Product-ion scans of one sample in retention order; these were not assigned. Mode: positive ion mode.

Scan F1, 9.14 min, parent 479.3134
>70%:
479.315
10-30%:
283.179
<10%:
89.060 95.089 147.119 149.099 155.024 165.089 174.096 180.041 183.210 245.195 263.236 277.214 299.272 305.685 308.331 322.280 356.272 368.319 387.459 395.256 396.260 423.326 443.338 476.345 477.347 477.425

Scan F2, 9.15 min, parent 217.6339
>70%:
197.122
30-70%:
131.002 149.012 206.125
<10%:
81.069 82.979 93.066 94.072 99.085 109.104 110.104 112.993 121.101 123.115 133.096 151.148 167.026 182.132 183.114 188.067 194.138 196.071 196.123 196.804 197.796 198.121 203.180 204.804

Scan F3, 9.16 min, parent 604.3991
>70%:
216.065
10-30%:
198.053
<10%:
81.068 133.105 135.117 137.061 166.047 189.127 205.192 217.071 276.117 337.199 341.318 374.759 393.227 411.386 424.237 425.297 426.785 427.301 455.349 475.253 571.426 588.830 601.395 601.486 602.401 602.506

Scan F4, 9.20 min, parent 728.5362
>70%:
377.268
30-70%:
374.261
10-30%:
374.764 378.270 551.399 551.899
<10%:
131.003 197.122 319.198 337.206 338.210 375.263 379.269 393.235 552.404 552.897

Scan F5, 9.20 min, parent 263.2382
>70%:
263.235
30-70%:
81.069
10-30%:
164.152 175.141 197.128 243.143
<10%:
97.098 119.083 121.096 123.114 135.120 137.132 139.114 150.989 151.107 151.145 161.126 163.147 179.185 190.101 206.131 223.159 246.235 261.052

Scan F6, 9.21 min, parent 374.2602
>70%:
374.260
30-70%:
263.237 337.207
10-30%:
131.002 245.229 319.197
<10%:
81.068 83.084 95.084 121.106 123.117 137.135 149.012 155.142 161.131 165.162 175.146 179.143 197.122 243.145 246.229 264.243 337.276 338.218 338.280 355.223 355.285 372.294

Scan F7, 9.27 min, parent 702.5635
>70%:
348.288
30-70%:
377.266
10-30%:
184.074 349.291 378.268
<10%:
120.079 229.152 263.240 273.226 279.239 297.245 315.247 333.260 345.168 345.244 347.190 347.256 350.296 355.255 357.272 684.468 689.533 699.519

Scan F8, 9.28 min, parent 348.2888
>70%:
348.290
10-30%:
346.344
<10%:
85.064 89.057 120.080 131.087 151.096 176.136 177.092 199.155 244.166 248.162 255.160 288.686 293.210 309.184 311.160 311.289 312.296 316.151 317.113 317.162 317.711 329.136 331.139 338.218 346.243 346.308

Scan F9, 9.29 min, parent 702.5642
>70%:
348.289
30-70%:
184.074 377.268
10-30%:
229.156 349.293
<10%:
135.117 185.077 230.156 234.911 268.274 279.232 345.240 347.195 347.257 348.200 350.297 353.266 355.262 357.275 357.305 363.254 378.271 381.274 431.201 689.538 699.416 699.506 700.502

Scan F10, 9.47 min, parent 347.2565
>70%:
347.258
10-30%:
151.097 313.267 345.242 345.343
<10%:
141.069 149.858 150.111 156.035 162.115 163.155 164.125 173.114 178.169 221.031 229.100 243.016 298.266 308.271 311.304 312.250 323.091 329.223 336.741 337.219 341.190 345.135 345.215

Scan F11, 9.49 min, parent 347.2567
>70%:
347.257
10-30%:
304.152
<10%:
81.069 93.055 95.084 98.131 123.121 136.927 137.046 169.114 212.140 228.109 229.195 233.799 239.098 239.210 276.136 277.011 281.191 311.165 313.275 317.173 319.196 323.148 331.213

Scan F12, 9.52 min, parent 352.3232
>70%:
352.325
10-30%:
81.070 83.083 101.072 106.064 112.030 128.113 129.092 167.147 171.120 173.132 177.019 224.105 252.074 266.157 281.099 306.321 309.226 312.749 328.170 333.304 334.315 335.298 350.261
<10%:
117.068 329.199 332.125 341.166

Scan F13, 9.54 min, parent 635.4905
>70%:
635.486
30-70%:
633.468
10-30%:
337.237
<10%:
105.069 143.103 156.092 162.043 163.154 183.079 203.055 219.189 264.107 303.347 312.904 333.060 337.207 357.280 413.246 454.515 460.756 462.944 533.291 570.343 589.284 597.383 612.330 632.450 633.332

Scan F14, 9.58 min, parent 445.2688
>70%:
445.272
30-70%:
443.315 443.350
<10%:
118.086 119.083 126.056 133.101 137.135 139.111 151.075 155.012 165.091 183.039 205.025 205.120 226.167 248.141 261.187 275.161 299.255 317.254 337.273 402.355 413.334 427.373 430.289 442.372 443.220

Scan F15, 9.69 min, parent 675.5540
>70%:
349.272
10-30%:
350.276
<10%:
145.101 184.067 202.054 277.213 346.234 348.254 349.200 350.771 351.268 353.269 367.192 381.250 654.428 655.485 672.404 672.453 673.460 673.569

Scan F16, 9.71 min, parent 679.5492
>70%:
349.271 677.495
30-70%:
350.276 353.268
10-30%:
351.279
<10%:
133.087 183.963 231.142 283.287 321.239 323.258 330.251 337.236 347.251 349.223 349.742 351.241 354.273 363.248 364.257 379.280 450.718 529.360 561.849 676.089 676.451 676.477 677.379

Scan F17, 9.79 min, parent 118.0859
>70%:
118.086
10-30%:
117.958 118.060
<10%:
117.802 118.315

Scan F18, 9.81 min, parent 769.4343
>70%:
769.434
<10%:
225.110 287.183 295.152 296.159 313.131 327.186 339.299 409.225 417.301 419.308 427.197 451.787 461.225 465.242 465.333 467.254 479.262 484.264 497.273 498.293 511.285 585.296 595.892 681.384 766.579 767.432 767.518

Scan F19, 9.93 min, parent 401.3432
>70%:
401.347
10-30%:
97.063 137.128 163.156 213.168 299.237 337.207 365.311
<10%:
84.052 155.009 165.127 183.140 184.206 201.163 208.203 215.142 268.308 270.131 271.206 283.287 324.148 357.235 358.184 381.316 381.365 384.289 399.248 399.366

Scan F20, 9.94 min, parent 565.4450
>70%:
145.086 565.444
10-30%:
281.080 547.335
<10%:
89.056 104.109 146.093 155.009 170.156 184.074 225.054 270.286 282.281 283.283 293.210 294.211 295.226 299.092 300.296 548.338 549.355 562.309 562.357 562.413 562.443 562.494 563.397 563.429

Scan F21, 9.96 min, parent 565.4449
>70%:
145.086 565.444
10-30%:
281.080 547.339
<10%:
83.085 89.059 95.083 104.106 123.116 140.065 146.094 155.012 173.020 211.040 225.054 229.044 282.284 293.205 295.225 299.061 299.094 300.294 323.292 495.317 548.346 562.485 563.389 563.432

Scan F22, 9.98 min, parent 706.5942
>70%:
350.303
30-70%:
184.074 379.285
10-30%:
351.308 703.573
<10%:
185.079 199.033 239.140 279.241 285.242 313.267 320.198 329.214 348.299 349.266 352.314 357.274 377.271 378.268 380.287 461.357 474.241 685.571 687.488 703.438 704.464 704.573 706.592

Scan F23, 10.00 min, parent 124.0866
>70%:
124.086
<10%:
115.961

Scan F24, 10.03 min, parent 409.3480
>70%:
409.351
10-30%:
163.112 163.145 177.164 191.112 203.183 219.173 241.196 245.191 259.203 313.251 407.314
<10%:
119.096 129.965 141.068 155.009 159.114 184.070 185.132 193.155 204.172 207.001 227.192 271.199 347.280 384.288 390.316 394.353

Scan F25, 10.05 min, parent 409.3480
>70%:
409.351
30-70%:
187.145
10-30%:
121.100 123.125 135.119 161.132 166.137 177.166 189.164 201.163 203.190 217.194 219.172 231.179 245.192 246.197 259.208 407.381
<10%:
105.069 147.116 177.127 185.140 201.142 227.179 339.224 348.293 363.236 374.273

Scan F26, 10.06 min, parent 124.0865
>70%:
124.087
<10%:
80.048

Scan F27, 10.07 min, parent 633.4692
>70%:
216.064 633.471
<10%:
101.072 110.064 137.059 144.068 181.824 183.111 198.053 217.068 218.063 224.146 252.825 281.250 335.207 410.362 418.377 454.394 511.295 538.518 574.785 599.444 615.432 616.470 630.437 631.275 631.422 631.467

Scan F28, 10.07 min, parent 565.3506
>70%:
145.086
10-30%:
155.013 281.075 547.334
<10%:
83.083 95.085 123.115 146.087 159.040 170.156 195.106 225.052 252.273 269.115 281.249 282.282 297.069 299.094 299.256 300.290 333.059 341.296 421.319 533.318 562.393 563.392 563.450 563.494

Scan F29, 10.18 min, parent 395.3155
>70%:
395.315
<10%:
80.946 92.055 109.064 131.077 137.132 145.008 151.149 155.013 182.963 187.110 213.996 233.085 259.242 263.122 293.191 304.693 319.283 324.282 341.253 353.240 375.281 376.291 379.239 393.167 393.226 393.300 393.338

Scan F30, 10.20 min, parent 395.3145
>70%:
395.314
<10%:
84.082 85.106 129.068 157.101 165.158 172.032 173.026 173.134 210.045 217.166 221.043 235.115 243.212 290.210 313.168 317.306 326.736 352.174 360.194 373.266 375.290 377.784 378.337 380.355 392.294 393.317 393.365

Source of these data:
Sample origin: Mus musculus
MS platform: maXis
This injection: treatment: normal chow diet; method: reverse phase C18, ESI positive, maXis Impact HD; strain: C57Bl/6; health: no IgA; extract: ethanol-water (9:1); time: 6 months; material: feces; antibiotics: none; genotype: Iga knockout
Title: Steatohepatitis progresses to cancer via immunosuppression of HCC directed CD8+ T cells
